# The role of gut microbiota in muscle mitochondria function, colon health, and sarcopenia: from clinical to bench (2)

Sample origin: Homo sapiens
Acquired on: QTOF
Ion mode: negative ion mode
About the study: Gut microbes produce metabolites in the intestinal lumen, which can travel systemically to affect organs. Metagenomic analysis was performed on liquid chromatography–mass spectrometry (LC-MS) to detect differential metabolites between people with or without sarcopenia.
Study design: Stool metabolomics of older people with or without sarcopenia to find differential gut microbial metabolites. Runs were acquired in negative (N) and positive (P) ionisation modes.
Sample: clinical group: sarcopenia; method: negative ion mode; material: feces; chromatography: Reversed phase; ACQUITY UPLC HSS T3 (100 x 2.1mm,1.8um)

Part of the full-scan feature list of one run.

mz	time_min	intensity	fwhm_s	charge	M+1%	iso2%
387.969	6.77	3.1e3	3	1	14	91
618.223	6.79	2.5e3	3	1	36	-
551.303	6.83	8.7e3	3	1	30	-
227.129	6.85	5.6e5	3	1	9	1
183.139	6.85	2.9e4	3	1	9	-
387.970	6.85	8.5e3	3	1	13	92
369.173	6.85	7.7e3	3	1	19	5
312.105	6.85	2.7e3	4	-	-	-
351.993	6.85	2.5e3	4	1	14	53
391.964	6.85	1.9e3	3	-	-	-
469.227	6.86	3.7e5	5	1	24	-
391.284	6.89	2.6e3	3	1	27	-
471.242	6.93	8.0e5	7	1	25	5
943.488	6.93	3.3e3	5	1	44	21
493.223	6.94	5.1e3	8	1	26	7
556.218	6.94	3.3e3	9	1	27	-
965.469	6.94	2.1e3	6	1	65	23
937.568	6.97	2.0e3	3	1	47	-
465.321	6.98	2.1e3	4	1	24	-
255.822	6.98	1.9e3	16	-	-	-
257.175	7.04	7.0e3	3	1	11	-
779.419	7.06	4.3e3	3	1	41	12
451.306	7.08	5.3e3	3	1	29	-
391.285	7.08	9.2e3	3	1	21	4
427.261	7.08	2.9e3	3	1	22	29
321.112	7.09	2.2e3	3	1	22	-
593.329	7.13	4.3e3	10	1	29	-
322.122	7.16	3.3e3	3	1	19	-
654.314	7.17	7.9e4	3	1	28	5
591.318	7.17	7.8e4	4	1	25	-
589.302	7.17	2.0e4	4	1	28	-
627.294	7.17	1.8e4	4	1	27	28
1063.564	7.17	7.6e3	5	1	56	18
61.989	7.17	7.0e3	12	-	-	-
652.297	7.17	5.2e3	4	1	42	-
691.242	7.17	2.5e3	4	1	62	17
1061.549	7.17	1.9e3	5	1	60	-
671.291	7.17	1.8e3	5	1	36	-
267.123	7.21	2.1e3	3	1	15	-
391.283	7.22	4.8e3	3	1	23	-
389.269	7.23	6.0e4	3	1	16	-
779.544	7.23	5.8e3	2	1	50	21
427.215	7.23	9.3e3	5	1	20	7
425.245	7.23	1.8e3	3	1	27	-
197.808	7.24	6.3e3	64	-	-	-
195.811	7.24	5.4e3	65	-	-	-
359.189	7.27	8.2e3	6	1	16	5
199.804	7.27	2.8e3	65	-	-	-
219.845	7.28	2.4e3	10	-	-	-
215.165	7.29	6.2e3	14	1	11	-
255.821	7.31	2.1e3	10	-	-	-
209.949	7.33	3.1e3	8	1	17	21
217.003	7.33	2.9e3	29	-	-	-
257.819	7.33	2.0e3	11	-	-	-
576.213	7.37	3.1e3	3	1	31	-
513.218	7.37	2.3e3	3	1	36	-
589.233	7.38	2.9e3	3	-	-	-
482.286	7.40	7.8e3	3	1	24	5
465.321	7.41	1.8e3	4	1	24	-
573.240	7.42	1.5e5	3	1	26	4
1045.487	7.42	7.0e3	3	1	61	19
673.163	7.42	2.4e3	3	1	45	-
359.189	7.42	8.4e3	3	1	17	-
863.532	7.45	2.2e3	3	1	40	16
391.285	7.46	8.3e4	4	1	16	-
427.261	7.46	2.5e4	3	1	19	24
783.576	7.46	1.9e4	3	1	40	8
589.234	7.46	8.7e3	3	1	33	6
454.280	7.46	6.6e3	3	1	25	-
454.203	7.46	2.6e3	3	-	-	-
389.268	7.51	2.6e3	2	-	-	-
511.272	7.52	3.1e3	3	1	31	-
513.287	7.52	2.3e3	8	1	27	-
943.488	7.53	5.0e3	7	1	50	19
471.243	7.54	6.2e5	13	1	24	5
1075.636	7.54	6.9e3	3	1	61	18
965.470	7.54	4.4e3	11	1	50	19
666.384	7.54	4.3e3	3	1	31	-
639.365	7.54	3.0e3	3	1	31	31
552.125	7.54	2.5e3	4	1	28	86
391.285	7.55	8.3e4	4	1	16	2
427.262	7.55	4.1e4	3	1	16	23
783.576	7.55	2.6e4	3	1	42	9
491.209	7.55	3.3e3	3	1	36	-
61.989	7.57	7.5e3	6	-	-	-
846.491	7.57	2.6e3	3	1	46	15
556.218	7.57	2.0e3	19	1	29	-
437.240	7.58	3.5e3	3	1	20	-
424.246	7.64	1.5e4	3	-	-	-
489.194	7.65	1.4e4	2	1	30	9
425.246	7.65	1.1e4	3	1	20	20
493.223	7.65	4.7e3	16	-	-	-
115.921	7.65	2.1e3	4	-	-	-
389.269	7.66	1.1e5	4	1	17	-
779.546	7.66	8.6e4	3	1	41	10
557.244	7.66	1.6e4	3	1	25	5
449.290	7.66	4.4e3	5	1	26	-
620.239	7.66	2.5e3	3	1	27	-
157.123	7.70	2.6e3	4	-	-	-
313.238	7.74	3.1e3	3	1	14	-
